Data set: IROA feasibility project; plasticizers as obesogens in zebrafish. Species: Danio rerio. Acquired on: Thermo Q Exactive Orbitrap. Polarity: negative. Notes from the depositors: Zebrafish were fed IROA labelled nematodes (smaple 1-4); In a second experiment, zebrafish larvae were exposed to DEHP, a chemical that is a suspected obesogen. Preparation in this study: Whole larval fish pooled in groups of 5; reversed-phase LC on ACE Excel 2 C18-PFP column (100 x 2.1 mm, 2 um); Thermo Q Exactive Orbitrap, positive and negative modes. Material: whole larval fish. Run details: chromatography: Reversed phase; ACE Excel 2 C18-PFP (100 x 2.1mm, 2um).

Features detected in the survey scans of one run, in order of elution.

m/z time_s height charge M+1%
219.893 216 2.2e4 - -
248.040 216 2.0e4 - -
307.995 216 2.0e4 - -
179.045 216 3.9e4 - -
208.917 216 3.1e4 - -
181.056 216 2.1e4 - -
213.038 217 2.4e4 - -
179.040 217 2.1e4 - -
352.931 217 2.1e4 - -
307.928 217 5.3e4 - -
321.048 218 7.3e4 - -
127.040 218 2.7e4 - -
145.051 218 1.5e5 - -
88.901 219 8.9e4 - -
212.966 219 2.1e4 - -
130.014 219 2.5e4 - -
102.020 219 2.0e4 - -
308.914 219 2.3e4 - -
92.007 220 7.2e4 - -
89.076 220 1.3e5 - -
198.894 221 2.4e4 - -
144.923 221 2.8e4 - -
88.901 223 1.1e5 - -
100.988 223 8.5e4 - -
308.914 223 2.5e4 - -
88.899 224 1.4e5 - -
198.894 225 2.0e4 - -
89.010 225 1.6e5 - -
440.884 226 2.2e4 - -
374.911 226 2.7e4 - -
88.901 227 4.7e4 - -
352.931 227 2.3e4 - -
248.960 227 3.4e4 - -
88.902 229 6.6e4 - -
219.893 229 2.3e4 - -
88.899 229 1.4e5 - -
89.077 229 3.6e4 - -
230.114 229 2.3e4 - -
100.988 230 7.7e4 - -
230.975 231 2.0e4 - -
